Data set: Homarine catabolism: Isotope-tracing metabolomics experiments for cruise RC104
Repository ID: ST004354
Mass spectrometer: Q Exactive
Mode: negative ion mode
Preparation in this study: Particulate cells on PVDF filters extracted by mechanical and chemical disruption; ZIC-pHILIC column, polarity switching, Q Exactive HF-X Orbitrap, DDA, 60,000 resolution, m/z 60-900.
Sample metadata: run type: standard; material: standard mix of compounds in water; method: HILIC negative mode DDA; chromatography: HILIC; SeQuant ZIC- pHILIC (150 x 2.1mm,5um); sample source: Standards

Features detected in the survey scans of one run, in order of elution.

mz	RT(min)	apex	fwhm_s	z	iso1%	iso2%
151.062	16.40	1.1e4	35	-	-	-
117.928	16.42	2.5e4	57	-	-	-
262.902	16.42	1.8e4	36	-	-	-
157.000	16.42	1.5e4	49	-	-	-
61.026	16.42	1.5e4	22	-	-	-
151.050	16.42	1.4e4	21	-	-	-
229.915	16.42	1.1e4	10	-	-	-
274.922	16.42	1.1e4	20	-	-	-
318.886	16.42	1.0e4	24	-	-	-
241.923	16.44	1.9e4	19	-	-	-
192.976	16.44	1.5e4	67	-	-	-
262.912	16.44	1.3e4	17	-	-	-
254.923	16.44	1.2e4	9	-	-	-
65.997	16.46	5.1e4	5	-	-	-
61.115	16.46	3.2e4	13	-	-	-
76.987	16.46	2.4e4	24	-	-	-
104.024	16.46	2.0e4	57	-	-	-
137.046	16.46	1.8e4	9	-	-	-
135.030	16.46	1.6e4	40	-	-	-
67.029	16.46	1.6e4	18	-	-	-
94.003	16.46	1.6e4	30	-	-	-
84.027	16.46	1.6e4	14	-	-	-
98.955	16.46	1.3e4	16	-	-	-
191.093	16.46	1.3e4	10	-	-	-
121.028	16.48	3.5e4	14	-	-	-
117.003	16.48	1.8e4	118	-	-	-
248.973	16.48	1.3e4	28	-	-	-
310.898	16.48	1.2e4	19	-	-	-
141.000	16.50	5.9e4	14	-	-	-
61.036	16.50	4.1e4	18	-	-	-
135.982	16.50	3.8e4	152	-	-	-
255.923	16.50	1.9e4	15	-	-	-
96.984	16.50	1.4e4	52	-	-	-
212.362	16.50	1.2e4	21	-	-	-
93.000	16.50	1.1e4	30	-	-	-
203.093	16.50	1.0e4	22	-	-	-
131.035	16.52	5.5e4	15	-	-	-
140.045	16.52	2.4e4	45	-	-	-
69.008	16.52	1.9e4	16	-	-	-
256.423	16.52	1.8e4	11	-	-	-
61.992	16.52	1.4e4	12	-	-	-
94.040	16.52	1.3e4	13	-	-	-
95.975	16.52	1.1e4	11	-	-	-
74.988	16.54	1.7e4	76	-	-	-
165.077	16.54	1.6e4	21	-	-	-
311.897	16.54	1.5e4	11	-	-	-
117.091	16.54	1.1e4	35	-	-	-
143.915	16.56	4.3e4	15	-	-	-
245.914	16.56	1.6e4	8	-	-	-
319.885	16.56	1.1e4	24	-	-	-
356.894	16.59	1.2e4	38	-	-	-
228.088	16.59	1.1e4	11	-	-	-
263.912	16.61	3.3e4	6	-	-	-
233.934	16.61	1.5e4	25	-	-	-
160.949	16.61	1.4e4	12	-	-	-
251.921	16.61	1.1e4	10	-	-	-
121.003	16.61	9.7e3	22	-	-	-
212.026	16.62	1.6e4	97	-	-	-
212.123	16.62	1.5e4	79	-	-	-
298.903	16.62	1.3e4	15	-	-	-
121.028	16.64	3.4e4	7	-	-	-
146.024	16.64	2.3e4	7	-	-	-
228.933	16.64	1.5e4	11	-	-	-
157.011	16.64	1.3e4	6	-	-	-
61.036	16.66	3.5e4	19	-	-	-
100.003	16.66	2.0e4	23	-	-	-
162.078	16.66	1.6e4	24	-	-	-
191.093	16.66	1.0e4	8	-	-	-
194.969	16.70	1.4e4	22	-	-	-
272.401	16.70	1.3e4	12	-	-	-
67.029	16.70	1.3e4	19	-	-	-
165.018	16.70	1.3e4	29	-	-	-
348.881	16.70	1.2e4	9	-	-	-
134.988	16.70	1.1e4	12	-	-	-
128.034	16.72	1.1e4	17	-	-	-
141.030	16.72	1.1e4	18	-	-	-
121.028	16.74	3.0e4	6	-	-	-
216.089	16.74	2.0e4	36	-	-	-
157.011	16.74	1.6e4	21	-	-	-
152.954	16.74	1.1e4	33	-	-	-
212.362	16.76	1.1e4	13	-	-	-
249.966	16.79	1.3e4	12	-	-	-
158.046	16.79	1.2e4	11	-	-	-
121.028	16.81	3.6e4	8	-	-	-
174.066	16.81	2.2e4	12	-	-	-
93.016	16.81	2.2e4	40	-	-	-
133.059	16.81	1.8e4	41	-	-	-
154.061	16.81	1.6e4	23	-	-	-
108.038	16.81	1.3e4	38	-	-	-
137.046	16.81	1.3e4	18	-	-	-
280.906	16.81	1.1e4	16	-	-	-
207.949	16.81	1.0e4	12	-	-	-
250.963	16.83	1.3e4	32	-	-	-
135.067	16.86	1.8e4	17	-	-	-
158.071	16.86	1.0e4	13	-	-	-
61.017	16.88	6.6e4	5	-	-	-
89.013	16.88	1.5e4	23	-	-	-
130.050	16.88	1.4e4	70	-	-	-
184.062	16.88	1.4e4	16	-	-	-
188.057	16.88	1.3e4	7	-	-	-
